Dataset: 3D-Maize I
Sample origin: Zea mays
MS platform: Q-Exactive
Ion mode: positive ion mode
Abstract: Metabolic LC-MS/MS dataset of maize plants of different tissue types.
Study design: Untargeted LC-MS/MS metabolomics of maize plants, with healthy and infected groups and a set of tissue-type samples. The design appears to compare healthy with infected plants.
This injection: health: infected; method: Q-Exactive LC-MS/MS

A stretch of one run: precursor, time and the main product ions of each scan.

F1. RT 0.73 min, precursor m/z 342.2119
327.2067:0.045 182.0470:0.198 180.0661:0.046 177.1156:0.049 165.0931:0.159 164.0364:1.000 163.0410:0.056 152.0367:0.043 147.0458:0.065 137.0609:0.072 136.0409:0.176 133.0876:0.178 133.0648:0.341 127.0403:0.061 117.0927:0.211 105.0710:0.057 89.0612:0.189 85.0297:0.151

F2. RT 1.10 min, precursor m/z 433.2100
433.2059:0.318 390.1880:0.023 389.1875:0.068 261.1362:0.023 255.0219:0.018 237.1162:0.028 217.1070:0.174 193.0885:0.021 173.0834:0.198 163.0411:0.096 156.0759:0.099 155.0702:1.000 135.0451:0.029 129.0550:0.027 127.0768:0.074 111.0444:0.141 101.0609:0.021 83.0506:0.066

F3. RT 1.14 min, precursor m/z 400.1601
268.0340:0.041 225.0172:0.083 177.0549:0.534 164.0441:0.135 163.0390:1.000 148.9470:0.034 145.0301:0.077 130.0966:0.035 127.8465:0.038

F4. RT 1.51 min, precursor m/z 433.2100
433.2071:0.399 389.1864:0.089 237.1124:0.102 231.0131:0.022 220.8788:0.020 219.1048:0.076 217.1071:0.172 208.0626:0.032 198.0235:0.028 193.0883:0.027 173.0813:0.264 163.0412:0.115 156.0760:0.074 155.0703:1.000 129.0560:0.035 113.0607:0.028 111.0444:0.177 83.0506:0.097

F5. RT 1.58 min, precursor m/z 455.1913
455.1927:1.000 413.8490:0.015 273.0310:0.081 255.0176:0.111 242.2674:0.016 237.0089:0.060 172.9665:0.016 163.0401:0.076 153.0462:0.017 89.9536:0.013

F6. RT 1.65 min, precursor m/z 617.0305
456.0096:0.104 454.9977:0.715 436.9971:0.139 282.9968:0.187 273.0316:0.132 264.9867:0.391 255.0173:0.225 237.0066:0.646 221.0002:0.224 208.9996:0.122 177.0069:0.295 163.0389:1.000 158.9966:0.179 150.9934:0.306 149.0142:0.142 145.0303:0.113 131.0032:0.151 112.9927:0.102

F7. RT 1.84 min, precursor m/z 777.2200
410.1137:0.118 409.1902:0.093 409.1099:0.144 242.0660:0.355 225.0592:0.114 224.0552:1.000 224.0352:0.054 212.0552:0.326 208.0637:0.113 197.0665:0.080 196.0605:0.635 195.0510:0.079 194.0448:0.931 181.0370:0.116 178.0524:0.186 177.0548:0.115 166.0499:0.836 163.0407:0.039

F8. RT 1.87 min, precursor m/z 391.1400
231.0110:0.326 215.0526:0.063 212.0552:0.244 199.0362:0.060 195.0482:0.127 194.0447:1.000 185.0210:0.054 177.0545:0.143 167.0533:0.099 167.0339:0.080 166.0498:0.970 163.0389:0.238 150.0268:0.072 149.0233:0.729 145.0285:0.065 138.0550:0.059 110.0603:0.050 85.0289:0.066

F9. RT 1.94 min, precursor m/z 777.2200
242.0657:0.366 226.0745:0.058 225.0630:0.118 224.0552:1.000 224.0348:0.058 212.0553:0.306 208.0606:0.194 197.0666:0.053 196.0635:0.693 195.0520:0.078 194.0478:0.846 181.0370:0.147 178.0499:0.343 167.0557:0.071 166.0499:0.754 164.0362:0.024 153.0568:0.064 123.0458:0.063

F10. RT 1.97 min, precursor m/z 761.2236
242.0703:0.036 227.1316:0.022 226.0710:0.183 225.0632:0.026 224.0553:0.169 212.0552:0.071 209.0638:0.088 208.0604:0.699 208.0332:0.020 197.0640:0.044 196.0605:0.375 194.0449:0.180 180.0656:0.059 179.0532:0.106 178.0499:1.000 178.0284:0.036 166.0499:0.142 150.0549:0.093

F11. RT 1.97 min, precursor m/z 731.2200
380.1008:0.013 231.0147:0.016 212.0553:0.050 197.0638:0.025 196.0604:0.312 195.0513:0.021 194.0447:0.149 179.0532:0.087 178.0498:1.000 167.0547:0.011 166.0499:0.146 150.0549:0.090 147.0459:0.011 122.0617:0.011 85.0297:0.011

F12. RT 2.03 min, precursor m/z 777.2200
242.0656:0.249 225.0590:0.125 224.0553:0.984 213.0587:0.042 212.0553:0.370 197.0640:0.058 196.0604:0.625 195.0483:0.105 194.0448:1.000 181.0369:0.136 178.0498:0.066 167.0533:0.079 166.0499:0.890 153.0543:0.057 138.0551:0.043 137.0472:0.046 123.0443:0.049 110.0604:0.041

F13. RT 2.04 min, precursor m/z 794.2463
410.1083:0.018 409.1832:0.043 243.0690:0.060 242.0658:0.470 225.0591:0.121 224.0554:1.000 212.0554:0.106 197.0639:0.064 196.0605:0.588 195.0490:0.020 194.0449:0.180 181.0370:0.095 168.0659:0.017 166.0500:0.170 164.0337:0.016 153.0547:0.046 137.0472:0.027 85.0289:0.022

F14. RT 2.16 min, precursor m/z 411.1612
395.0771:0.026 309.1227:0.029 299.0588:0.025 265.9892:0.050 233.1177:0.054 232.1041:0.024 231.0989:0.227 205.0567:0.021 204.0592:0.042 203.0525:1.000 201.0368:0.263 119.0112:0.021 96.8785:0.022 87.0452:0.025

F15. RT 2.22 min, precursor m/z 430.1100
430.1133:0.056 369.0796:0.072 368.0764:0.261 330.0682:0.055 329.0654:0.253 327.0496:0.099 323.0608:0.039 315.0700:0.226 314.0656:1.000 314.0318:0.052 314.0152:0.033 311.0554:0.056 300.0580:0.048 299.0548:0.244 224.0552:0.400 196.0604:0.106 181.0372:0.033 86.0606:0.238

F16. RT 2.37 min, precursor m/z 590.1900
445.1360:0.029 444.1285:0.141 383.1002:0.031 382.0922:0.165 343.0851:0.033 329.0909:0.186 328.0816:1.000 327.0545:0.099 313.0740:0.027 300.0644:0.030 299.0545:0.197 232.0744:0.121 133.0875:0.082 100.0761:0.536 89.0612:0.100 88.0768:0.066 86.0613:0.026 85.0300:0.072

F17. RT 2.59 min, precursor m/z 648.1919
441.1012:0.078 440.0970:0.250 414.0885:0.064 413.0871:0.205 395.0758:0.076 387.0921:0.074 386.0870:0.331 330.0745:0.077 329.0652:0.365 327.0490:0.138 315.0498:0.165 300.0589:0.067 299.0548:0.386 159.0849:0.086 158.0812:1.000 146.0812:0.100 112.0773:0.184 100.0772:0.193

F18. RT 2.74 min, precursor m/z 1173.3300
449.1077:0.502 433.1111:0.666 432.0997:0.363 431.0968:1.000 415.0969:0.178 414.0903:0.418 413.0868:0.780 397.0905:0.474 396.0793:0.254 395.0763:0.639 379.0812:0.186 367.0810:0.244 353.0652:0.239 329.0646:0.492 325.0715:0.192 300.0586:0.271 299.0548:0.730 85.0290:0.242

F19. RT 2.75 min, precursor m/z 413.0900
413.0870:0.364 396.0804:0.157 395.0760:0.551 377.0723:0.083 368.0925:0.092 367.0807:0.242 353.0717:0.131 339.0924:0.206 339.0536:0.164 329.0651:0.229 325.0704:0.165 323.0544:0.172 313.0698:0.122 311.0546:0.113 300.0585:0.252 299.0546:1.000 287.0551:0.198 114.0930:0.084

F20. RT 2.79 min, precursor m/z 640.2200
450.1153:0.068 449.1071:0.524 432.1013:0.259 431.0966:1.000 414.0914:0.219 413.0859:0.767 396.0780:0.219 395.0756:0.594 367.0817:0.322 353.0721:0.125 339.0917:0.067 332.0844:0.319 331.0807:0.521 329.0708:0.184 300.0634:0.120 299.0547:0.663 287.0600:0.135 85.0298:0.233

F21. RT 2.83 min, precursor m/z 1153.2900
432.1005:0.238 431.0971:1.000 414.0891:0.158 413.0866:0.728 396.0796:0.098 395.0761:0.462 369.0596:0.150 367.0813:0.222 353.0654:0.102 339.0923:0.113 329.0650:0.213 325.0761:0.073 323.0555:0.065 311.0553:0.057 300.0588:0.088 299.0547:0.501 287.0544:0.083 85.0289:0.142

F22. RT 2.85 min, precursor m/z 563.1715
511.1235:0.307 509.1559:0.508 497.1092:0.387 447.1066:0.368 425.0851:0.332 423.1088:0.508 407.0836:0.548 405.0973:0.636 395.0755:0.440 381.0970:0.403 379.0812:0.727 365.0645:0.350 349.0701:0.440 337.0699:1.000 325.0706:0.403 323.0542:0.382 313.0702:0.323 307.0660:0.309

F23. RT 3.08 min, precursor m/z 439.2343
439.2313:1.000 353.1638:0.045 351.1815:0.022 313.1205:0.012 307.0605:0.011 127.0406:0.015 108.0934:0.009 89.0612:0.009 85.0298:0.011

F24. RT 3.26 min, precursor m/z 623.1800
445.1143:0.382 441.1221:0.206 428.1050:0.196 427.1023:0.634 413.0857:0.475 410.0955:0.300 409.0919:1.000 395.0752:0.323 382.1001:0.161 381.0959:0.520 353.1087:0.361 343.0816:0.287 330.0687:0.218 329.0653:0.818 314.0734:0.212 313.0701:0.727 299.0550:0.513 85.0299:0.365

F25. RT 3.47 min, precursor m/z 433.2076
433.2075:0.411 389.1866:0.071 379.0858:0.016 345.1579:0.019 218.1129:0.019 217.1074:0.169 199.0996:0.045 174.0867:0.022 173.0811:0.202 156.0759:0.113 155.0703:1.000 129.0559:0.043 127.0767:0.027 123.1182:0.021 111.0446:0.151 101.0611:0.016 83.0505:0.064 81.0711:0.022

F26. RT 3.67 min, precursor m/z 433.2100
433.2066:0.325 389.1890:0.086 389.1432:0.016 345.1593:0.024 217.1104:0.144 174.0850:0.015 173.0810:0.248 156.0757:0.094 155.0702:1.000 129.0563:0.058 127.0768:0.030 123.1181:0.017 111.0457:0.131 101.0608:0.019 87.0451:0.015 83.0867:0.015 83.0505:0.075 81.0709:0.016

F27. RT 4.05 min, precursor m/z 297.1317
297.1309:1.000 251.1297:0.060 250.9414:0.027 232.9318:0.070 225.1128:0.022 204.9344:0.013 159.0817:0.024 151.0769:0.014 135.1185:0.012 134.0698:0.023 133.0649:0.275 131.0865:0.013 123.1184:0.013 123.0819:0.012 111.0453:0.017 103.0762:0.013 95.0869:0.022 87.0453:0.015

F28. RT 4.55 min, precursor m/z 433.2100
433.2064:0.429 403.1093:0.018 390.1876:0.021 389.1875:0.097 345.1560:0.015 261.1354:0.015 218.1135:0.017 217.1071:0.188 173.0834:0.224 156.0758:0.111 155.0703:1.000 129.0563:0.058 127.0768:0.025 111.0445:0.169 101.0610:0.020 90.9782:0.016 87.0455:0.018 83.0506:0.086

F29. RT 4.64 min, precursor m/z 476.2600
298.1369:0.059 297.1331:0.342 279.1230:0.067 151.0775:0.030 147.0667:0.010 134.0699:0.106 133.0649:1.000 129.0565:0.029 123.0814:0.010 111.0457:0.029 107.0870:0.011 83.0505:0.011 81.0349:0.026

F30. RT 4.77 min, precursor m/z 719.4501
719.4476:1.000 689.4463:0.070 595.2333:0.039 549.4915:0.054 515.2765:0.047 463.2877:0.141 452.4316:0.049 397.2414:0.074 357.8385:0.041 247.1325:0.121 221.1792:0.039 184.0761:0.179 95.9029:0.036

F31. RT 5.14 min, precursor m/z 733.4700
733.4656:1.000 703.4565:0.036 597.2899:0.025 537.3200:0.047 521.3325:0.050 463.2903:0.050 398.2495:0.033 397.2395:0.062 367.2294:0.038 301.1802:0.031 247.1348:0.114 243.1367:0.032 204.1150:0.045 184.0762:0.403 177.0908:0.045 109.1022:0.026 89.0608:0.043 86.0979:0.032

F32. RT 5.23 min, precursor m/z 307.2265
275.2001:0.455 159.1167:0.585 147.1187:0.447 145.1014:0.616 133.1013:0.661 131.0873:0.486 121.1014:1.000 119.0857:0.792 111.0443:0.938 109.1014:0.569 107.0859:0.603 105.0703:0.795 95.0860:0.703 95.0496:0.460 93.0704:0.777 91.0548:0.388 89.0612:0.378 81.0705:0.803

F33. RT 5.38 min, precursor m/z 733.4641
733.4651:1.000 621.4963:0.042 537.3167:0.071 521.3229:0.075 491.3210:0.042 489.3077:0.037 423.2581:0.056 341.2143:0.043 301.1824:0.061 247.1344:0.066 243.1399:0.047 204.1120:0.166 191.1075:0.040 189.0918:0.037 184.0733:0.329 134.9834:0.050 89.0603:0.060 86.0979:0.038

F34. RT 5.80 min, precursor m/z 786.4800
646.4753:0.065 645.4727:0.121 614.4498:0.085 613.4462:0.166 295.1902:0.086 278.1830:0.041 277.1796:0.242 262.2528:0.050 249.1847:0.054 231.1743:0.054 185.0769:0.115 184.0734:1.000 137.0597:0.219 125.0000:0.054 111.0444:0.039 95.0870:0.036 86.0970:0.109 81.0705:0.041

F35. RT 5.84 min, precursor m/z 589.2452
589.2444:1.000 531.2358:0.050 530.2281:0.107 529.2231:0.158 487.2595:0.020 486.2381:0.043 485.2338:0.104 473.2326:0.017 472.2244:0.034 471.2168:0.030 470.2091:0.017 457.2528:0.015 426.3288:0.017 425.3253:0.030 313.2784:0.024 185.0808:0.036 95.0859:0.021 85.0775:0.033

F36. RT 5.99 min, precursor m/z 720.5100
663.4533:0.334 614.5220:0.043 607.3924:0.507 559.6537:0.042 552.3394:0.050 551.3304:0.490 505.4103:0.054 504.4082:0.144 496.2770:0.043 495.2660:1.000 447.3587:0.045 439.2042:0.545 383.1475:0.165 380.8177:0.048 327.0824:0.043 190.1241:0.042 119.0870:0.045 95.0870:0.044

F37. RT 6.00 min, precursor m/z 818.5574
637.5959:0.136 621.4715:0.194 590.4488:0.497 589.4460:1.000 351.2167:0.261 314.2773:0.110 313.2732:0.426 295.1899:0.296 278.1878:0.147 277.1796:0.848 249.1846:0.097 231.1742:0.164 158.0811:0.117 155.1312:0.114 137.0597:0.619 112.0879:0.097 111.0456:0.114 110.0716:0.486

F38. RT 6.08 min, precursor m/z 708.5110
665.4607:0.036 664.4570:0.206 663.4535:0.350 609.3986:0.039 608.3940:0.240 607.3908:0.446 553.3332:0.033 552.3317:0.218 551.3283:0.509 497.2719:0.059 496.2690:0.401 495.2657:1.000 440.2064:0.203 439.2031:0.582 384.1437:0.081 383.1404:0.302 328.0818:0.025 327.0778:0.116

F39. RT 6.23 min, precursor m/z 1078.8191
681.8215:0.070 671.2094:0.083 629.3860:0.074 365.9801:0.076 350.9081:0.067 316.0345:0.062 290.1993:0.056 286.3226:0.060 231.1982:0.089 175.1352:0.091 173.1539:1.000 163.0422:0.073 134.1114:0.059 117.0913:0.613 115.1135:0.536

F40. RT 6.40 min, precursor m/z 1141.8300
1141.8129:1.000 383.9445:0.055 216.9889:0.059 190.0044:0.051 171.9113:0.056

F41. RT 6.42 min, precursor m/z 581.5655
581.5733:0.058 564.5500:0.063 563.5502:0.089 447.3549:0.010 344.3418:0.040 343.3318:0.187 327.3154:0.034 326.3395:0.066 326.3117:0.099 325.3213:0.331 325.2858:0.013 283.2852:0.233 282.2790:1.000 254.2498:0.013 88.0762:0.101 81.0710:0.013

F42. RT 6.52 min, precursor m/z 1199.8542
1199.8550:1.000 1016.4068:0.062 884.0078:0.057 646.8836:0.053 393.6794:0.055 295.2486:0.050 87.0456:0.045 81.8888:0.048

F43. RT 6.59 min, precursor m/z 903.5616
861.5685:0.142 860.5539:0.074 627.2559:0.091 625.2659:0.161 595.2296:0.093 583.2482:0.265 582.2441:0.745 581.2394:1.000 567.2322:0.052 555.2675:0.085 554.2635:0.092 550.2184:0.184 549.2114:0.280 522.2347:0.122 481.2294:0.050 450.2140:0.145 423.2215:0.075 409.2065:0.092

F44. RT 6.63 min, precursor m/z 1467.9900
939.6032:0.033 938.5878:0.558 938.4124:0.024 937.5853:1.000 682.3606:0.046 681.3456:0.171 660.3727:0.017 659.3602:0.088 629.2299:0.062 556.1959:0.068 519.2959:0.069 497.3181:0.040 405.1436:0.043 347.0954:0.026 184.0758:0.050 105.0019:0.052 91.0401:0.017 85.0296:0.021

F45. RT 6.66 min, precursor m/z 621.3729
555.4003:0.046 554.3932:0.447 553.3893:0.952 487.8321:0.029 458.5065:0.030 314.1895:0.178 313.1804:1.000 282.2830:0.036 263.2027:0.035 200.1638:0.030 179.1155:0.027 109.1021:0.043 105.0014:0.037 88.0348:0.031 87.0455:0.024

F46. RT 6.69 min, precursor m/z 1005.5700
939.6078:0.072 938.5873:0.666 937.5852:1.000 681.3555:0.189 659.3629:0.104 618.2512:0.035 553.3939:0.080 421.1410:0.036 419.2030:0.044 126.0500:0.032 109.1263:0.029 105.1160:0.030

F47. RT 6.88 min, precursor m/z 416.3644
416.3648:0.689 206.1260:0.011 205.1223:0.031 192.1100:0.046 191.1066:0.272 178.0944:0.014 177.0910:0.064 164.0833:0.049 163.0752:0.015 152.0794:0.137 151.0754:1.000 150.0676:0.222 138.0677:0.015 135.0805:0.013 123.0810:0.023 122.0729:0.026 95.0860:0.017 83.0861:0.012

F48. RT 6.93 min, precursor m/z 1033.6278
967.6351:0.164 966.6190:0.600 965.6144:1.000 756.4506:0.061 755.4477:0.078 688.4053:0.060 687.4005:0.081 682.3501:0.063 681.3419:0.299 519.2996:0.055 405.1435:0.074 195.1405:0.086 191.1631:0.038 174.1908:0.037 153.1696:0.038 102.9861:0.040 85.0301:0.061

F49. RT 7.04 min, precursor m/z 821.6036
821.6057:1.000 804.6165:0.264 803.6046:0.109 388.0385:0.068 334.7310:0.056 190.8453:0.058 177.1143:0.067 95.0869:0.065 89.0615:0.072 87.0453:0.063

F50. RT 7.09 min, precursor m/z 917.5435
917.5520:0.056 641.2696:0.055 640.2488:0.246 639.2451:0.625 638.2380:0.151 622.2503:0.070 621.2330:0.107 593.2507:0.069 581.2417:0.054 580.2271:0.414 579.2231:1.000 579.1380:0.045 564.2059:0.032 562.2275:0.071 561.2125:0.249 551.2396:0.072 533.2278:0.052 489.2000:0.046

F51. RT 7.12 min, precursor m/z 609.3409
520.2669:0.053 311.3001:0.269 284.2694:0.054 283.2629:1.000 282.2837:0.094 255.2335:0.071 192.1234:0.045 170.8324:0.050 111.1179:0.046 95.0866:0.047 83.0867:0.058 81.0708:0.054

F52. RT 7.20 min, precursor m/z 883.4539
883.4604:1.000 721.8886:0.020 608.2769:0.037 607.2531:0.425 606.2410:0.283 605.2359:0.719 579.2701:0.063 548.2477:0.083 547.2346:0.455 519.2496:0.023 329.0282:0.408 323.1963:0.132 288.9997:0.027 286.9838:0.023 270.9858:0.185 228.9778:0.027 198.9657:0.047 182.9711:0.022

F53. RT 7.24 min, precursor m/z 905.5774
905.5750:0.765 839.5142:0.189 662.3210:0.083 629.2323:0.109 628.2974:0.297 628.2153:0.162 627.2819:1.000 626.2701:0.533 597.2144:0.071 583.2582:0.220 582.2477:0.075 576.2758:0.081 569.2131:0.197 568.2621:0.425 567.2599:0.843 553.2224:0.651 525.2317:0.082 460.2306:0.081

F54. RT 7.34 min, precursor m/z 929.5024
863.5055:0.030 653.2083:0.074 652.2083:0.246 651.2056:0.432 650.2106:0.031 620.1945:0.052 619.1765:0.121 593.2019:0.046 592.1860:0.130 591.1846:0.227 578.1830:0.039 577.1846:0.118 576.1907:0.471 576.1038:0.021 575.1881:1.000 574.1826:0.676 547.2023:0.018 546.1960:0.018

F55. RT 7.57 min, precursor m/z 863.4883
863.4857:0.165 795.6132:0.024 794.6198:0.079 639.5031:0.055 638.4833:0.476 637.4796:1.000 636.4822:0.068 607.2643:0.046 583.2638:0.068 378.2747:0.026 377.2649:0.133 376.2584:0.029 375.2494:0.133 329.0288:0.088 301.2167:0.024 270.9887:0.020 95.0868:0.019 81.0709:0.020

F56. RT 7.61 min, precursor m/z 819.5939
819.5945:1.000 803.5883:0.049 802.5975:0.217 801.5759:0.269 774.6021:0.195 753.4479:0.075 593.5096:0.063 592.5089:0.052 591.4993:0.051 583.3865:0.038 567.3945:0.044 557.3705:0.041 515.3190:0.048 463.2865:0.068 363.1973:0.054 311.2978:0.034 295.1357:0.187 111.8612:0.032

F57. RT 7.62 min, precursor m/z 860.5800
814.5909:0.024 794.5996:0.112 793.5990:0.618 792.5953:1.000 636.4703:0.154 635.4642:0.397 605.2452:0.016 601.2736:0.036 583.2566:0.038 482.3145:0.018 375.2584:0.074 338.2826:0.019 337.2770:0.016 335.2611:0.039 198.9762:0.016 109.1023:0.022 95.0870:0.054 81.0712:0.027

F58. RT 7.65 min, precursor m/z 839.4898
839.4938:0.843 737.5045:0.056 655.4106:0.047 615.4957:0.822 614.4863:0.463 613.4778:1.000 584.2676:0.210 583.2509:0.484 579.2838:0.117 377.2687:0.062 353.2724:0.173 329.0306:0.130 301.2165:0.054 270.9886:0.080 230.9947:0.039 200.0505:0.037 140.9838:0.037 87.0453:0.056

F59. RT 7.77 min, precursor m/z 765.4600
765.4622:0.170 699.3591:0.037 623.4826:0.039 595.4681:0.046 593.4523:0.064 226.9516:0.054 198.9742:0.376 195.0029:1.000 184.0733:0.214 176.9924:0.051 164.0081:0.065 146.9837:0.059 137.0598:0.043 120.9663:0.063 95.0861:0.055 90.9772:0.055 86.0970:0.048 81.0704:0.047

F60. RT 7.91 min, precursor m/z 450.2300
434.2180:0.247 433.2086:0.737 389.1874:0.171 236.9085:0.059 217.1098:0.182 173.0835:0.184 156.0758:0.157 155.0703:1.000 111.0455:0.067 90.9774:0.304 83.0505:0.037

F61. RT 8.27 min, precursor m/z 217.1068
217.1060:0.742 212.9577:0.127 195.9447:0.050 194.9436:1.000 193.9486:0.037 174.0862:0.038 173.0812:0.345 172.9550:0.113 172.0986:0.048 158.0813:0.297 157.0281:0.129 155.0704:0.662 129.0559:0.099 127.0759:0.039 111.0459:0.275 101.0612:0.116 87.0455:0.175 83.0505:0.170
